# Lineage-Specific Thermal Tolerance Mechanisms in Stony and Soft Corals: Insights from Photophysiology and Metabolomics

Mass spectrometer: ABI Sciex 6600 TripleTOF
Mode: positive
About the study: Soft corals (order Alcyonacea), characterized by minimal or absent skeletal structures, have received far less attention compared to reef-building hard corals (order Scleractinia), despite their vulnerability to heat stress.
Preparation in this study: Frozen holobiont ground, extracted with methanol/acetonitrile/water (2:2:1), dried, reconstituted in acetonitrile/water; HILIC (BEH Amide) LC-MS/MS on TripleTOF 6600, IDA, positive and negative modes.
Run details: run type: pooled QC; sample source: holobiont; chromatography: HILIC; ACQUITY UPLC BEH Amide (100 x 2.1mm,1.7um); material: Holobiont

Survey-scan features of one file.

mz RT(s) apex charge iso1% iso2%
96.081 167 1.3e6 - - -
165.088 167 1.2e6 - - -
152.082 167 1.1e6 - - -
159.092 167 9.9e5 - - -
433.182 168 9.3e6 1 23 -
519.314 168 6.7e6 1 35 -
325.078 168 1.8e6 - - -
820.667 168 1.8e6 1 54 -
548.336 168 1.4e6 - - -
98.060 168 1.1e6 - - -
113.035 169 3.5e6 - - -
442.389 169 3.5e6 - - -
466.374 169 1.4e6 - - -
409.122 169 1.2e6 - - -
154.123 169 1.1e6 - - -
608.430 169 1.0e6 - - -
161.107 169 9.7e5 - - -
387.140 169 1.5e7 1 16 -
579.282 169 7.1e6 1 24 -
313.274 169 6.8e6 1 24 -
448.343 169 5.7e6 - - -
226.134 169 4.8e6 - - -
574.326 169 4.7e6 - - -
290.269 169 4.2e6 - - -
601.265 169 2.1e6 - - -
539.289 169 2.1e6 - - -
806.651 169 2.0e6 1 49 -
620.295 169 1.5e6 - - -
606.291 169 1.3e6 - - -
331.284 169 1.3e6 - - -
792.635 170 7.2e6 1 49 19
595.246 170 1.9e6 - - -
818.650 170 1.0e6 - - -
446.327 171 3.2e6 - - -
426.358 171 2.2e6 - - -
311.124 171 4.9e6 - - -
355.114 171 3.3e6 - - -
265.082 171 1.7e6 - - -
464.215 171 1.6e6 - - -
414.358 172 5.2e6 1 31 -
360.178 172 3.3e6 - - -
778.619 172 2.3e6 1 53 -
424.342 172 2.2e6 - - -
636.460 172 1.7e6 - - -
321.156 172 1.5e6 - - -
108.081 172 1.2e6 - - -
302.135 172 1.1e6 - - -
385.180 172 1.1e6 - - -
116.071 172 1.0e6 - - -
256.166 172 1.0e6 - - -
156.150 173 5.0e6 - - -
764.603 173 4.9e6 1 53 -
168.066 173 3.7e6 - - -
240.087 173 3.0e6 - - -
286.092 173 2.7e6 - - -
329.291 173 2.5e6 - - -
140.034 173 2.0e6 - - -
71.717 173 1.9e6 - - -
72.081 173 1.5e6 - - -
268.082 173 1.1e6 - - -
133.076 173 1.1e6 - - -
549.183 173 1.1e6 - - -
191.154 173 1.0e6 - - -
349.274 173 1.0e6 - - -
279.243 173 1.2e7 1 19 -
548.395 173 1.1e7 1 34 -
245.113 173 5.8e6 - - -
656.546 173 5.3e6 1 44 -
750.587 173 1.8e6 1 56 -
738.588 173 1.8e6 1 44 -
165.114 173 1.1e6 - - -
71.606 174 1.0e7 - - -
138.043 174 1.0e7 - - -
335.183 174 8.7e6 - - -
126.078 174 6.9e6 - - -
159.028 174 4.7e6 - - -
71.718 174 4.3e6 - - -
607.183 174 4.1e6 1 49 20
455.348 174 2.5e6 - - -
172.133 174 2.1e6 - - -
71.606 174 1.8e6 - - -
114.066 174 1.6e6 - - -
398.326 174 1.5e6 - - -
110.035 174 1.2e6 - - -
712.571 174 1.1e6 - - -
643.441 174 1.1e6 - - -
236.019 174 1.1e6 - - -
119.035 174 9.8e5 - - -
221.096 175 4.7e6 - - -
348.287 175 4.3e6 - - -
531.375 175 2.9e6 1 35 -
560.359 175 2.7e6 - - -
642.531 175 2.0e6 - - -
628.515 175 1.5e6 - - -
642.436 175 1.3e6 - - -
737.576 175 1.3e6 - - -
472.193 175 1.1e6 - - -
386.327 175 3.8e6 - - -
514.410 175 1.3e6 - - -
122.097 176 2.0e6 - - -
520.363 177 1.0e7 1 31 -
500.395 177 7.8e6 1 30 -
180.102 177 7.9e6 - - -
105.070 177 6.3e6 - - -
356.279 177 2.4e6 - - -
382.281 177 2.3e6 - - -
231.098 177 1.9e6 - - -
273.108 177 9.7e5 - - -
174.124 178 9.3e6 - - -
498.379 178 8.5e6 1 28 -
329.134 178 7.4e6 1 13 -
86.060 178 5.2e6 - - -
158.118 178 4.4e6 - - -
372.311 178 4.2e6 - - -
141.139 178 1.7e6 - - -
482.348 178 1.5e6 - - -
358.295 178 1.5e6 - - -
232.118 178 1.4e6 - - -
873.075 178 1.3e6 - - -
179.041 178 1.3e6 - - -
875.071 178 1.0e6 - - -
496.364 179 5.4e6 1 29 -
301.216 179 3.3e6 - - -
297.108 179 1.5e6 - - -
574.468 179 1.5e6 - - -
553.059 179 1.1e6 - - -
474.379 179 1.2e7 1 30 -
319.227 179 2.6e6 - - -
377.156 179 1.6e6 - - -
517.361 179 1.5e6 - - -
340.047 179 1.3e6 - - -
177.044 179 1.2e6 - - -
713.067 180 3.1e6 1 48 -
338.050 180 1.6e6 - - -
712.068 180 1.4e6 - - -
368.279 180 1.2e6 - - -
397.160 181 1.2e7 1 21 -
297.185 181 1.2e7 1 27 -
429.186 181 8.7e6 1 25 -
554.234 181 8.4e6 1 25 -
549.220 181 8.1e6 - - -
790.312 181 5.5e6 1 26 -
672.261 181 4.3e6 - - -
522.208 181 4.2e6 1 42 -
290.123 181 4.1e6 - - -
811.325 181 4.1e6 - - -
797.309 181 4.1e6 - - -
384.149 181 3.9e6 - - -
674.365 181 3.7e6 - - -
472.364 181 3.6e6 1 34 -
258.097 181 3.1e6 - - -
547.214 181 3.0e6 - - -
400.171 181 3.0e6 - - -
804.331 181 2.9e6 1 65 -
686.276 181 2.8e6 - - -
579.306 181 2.5e6 - - -
349.273 181 2.4e6 - - -
597.318 181 2.3e6 - - -
392.145 181 2.1e6 - - -
660.253 181 2.1e6 - - -
674.267 181 2.1e6 - - -
464.168 181 2.1e6 - - -
922.356 181 1.8e6 - - -
658.246 181 1.8e6 - - -
525.220 181 1.6e6 - - -
799.412 181 1.6e6 - - -
378.129 181 1.6e6 - - -
424.171 181 1.6e6 - - -
641.243 181 1.5e6 - - -
412.248 181 1.5e6 - - -
414.187 181 1.5e6 - - -
410.156 181 1.4e6 - - -
936.371 181 1.3e6 - - -
353.135 181 1.3e6 - - -
515.187 181 1.3e6 - - -
979.414 181 1.2e6 - - -
73.919 181 1.1e6 - - -
384.177 181 7.5e6 1 25 -
433.182 181 6.8e6 - - -
508.192 181 5.7e6 1 29 -
315.195 181 4.9e6 - - -
410.233 181 4.4e6 - - -
447.197 181 3.7e6 - - -
524.407 181 3.6e6 - - -
535.204 181 3.0e6 - - -
558.230 181 2.7e6 - - -
115.123 181 2.6e6 - - -
428.243 181 2.4e6 - - -
508.376 181 2.2e6 - - -
525.411 181 2.2e6 - - -
419.166 181 2.1e6 - - -
279.174 181 2.1e6 - - -
640.235 181 2.0e6 - - -
272.113 181 2.0e6 - - -
635.257 181 2.0e6 - - -
543.230 181 1.9e6 - - -
647.255 181 1.8e6 - - -
505.291 181 1.8e6 - - -
449.244 181 1.4e6 - - -
652.256 181 1.3e6 - - -
